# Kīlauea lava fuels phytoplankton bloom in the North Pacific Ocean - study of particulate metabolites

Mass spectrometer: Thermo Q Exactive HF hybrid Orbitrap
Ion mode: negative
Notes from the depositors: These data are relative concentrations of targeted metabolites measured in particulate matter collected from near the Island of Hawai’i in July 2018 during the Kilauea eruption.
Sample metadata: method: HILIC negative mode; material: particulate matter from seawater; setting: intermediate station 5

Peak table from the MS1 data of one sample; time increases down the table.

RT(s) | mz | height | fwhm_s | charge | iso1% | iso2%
137 | 171.0658 | 8.9e4 | 22 | - | - | -
137 | 113.0597 | 8.1e4 | 6 | - | - | -
138 | 167.0867 | 3.0e5 | 4 | - | - | -
138 | 497.0941 | 2.6e5 | 3 | - | - | -
138 | 185.0815 | 1.7e5 | 4 | - | - | -
138 | 143.0705 | 1.7e5 | 4 | - | - | -
138 | 493.0815 | 1.3e5 | 5 | - | - | -
138 | 155.0706 | 9.1e4 | 13 | - | - | -
138 | 76.9902 | 8.4e4 | 10 | - | - | -
138 | 197.0816 | 8.1e4 | 4 | - | - | -
138 | 201.1242 | 8.1e4 | 4 | - | - | -
138 | 241.1194 | 6.9e4 | 5 | - | - | -
138 | 215.0921 | 6.9e4 | 5 | - | - | -
139 | 159.1018 | 2.3e5 | 5 | - | - | -
139 | 103.0389 | 2.2e5 | 142 | - | - | -
139 | 226.1084 | 1.2e5 | 8 | - | - | -
139 | 98.9480 | 9.7e4 | 4 | - | - | -
140 | 60.8695 | 3.1e5 | 16 | - | - | -
141 | 118.9258 | 1.1e5 | 32 | - | - | -
142 | 256.0861 | 1.3e5 | 43 | - | - | -
142 | 132.9833 | 9.4e4 | 25 | - | - | -
142 | 240.8707 | 9.2e4 | 19 | - | - | -
142 | 239.1130 | 5.9e4 | 10 | - | - | -
143 | 238.8701 | 7.3e4 | 6 | - | - | -
144 | 349.0029 | 1.1e5 | 7 | - | - | -
145 | 164.0346 | 1.6e5 | 46 | - | - | -
145 | 140.0707 | 7.1e4 | 10 | - | - | -
146 | 117.0183 | 6.5e4 | 14 | - | - | -
146 | 212.9374 | 6.2e4 | 7 | - | - | -
146 | 167.0569 | 3.0e5 | 272 | - | - | -
146 | 61.0167 | 1.3e5 | 18 | - | - | -
146 | 192.9107 | 9.9e4 | 15 | - | - | -
146 | 211.2818 | 9.1e4 | 28 | - | - | -
147 | 60.9475 | 2.0e5 | 14 | - | - | -
147 | 268.0714 | 1.2e5 | 39 | - | - | -
147 | 196.9030 | 8.1e4 | 36 | - | - | -
148 | 227.7111 | 1.5e5 | 49 | - | - | -
148 | 148.1123 | 8.2e4 | 8 | - | - | -
149 | 141.0006 | 2.1e5 | 73 | - | - | -
149 | 102.0549 | 1.4e5 | 29 | - | - | -
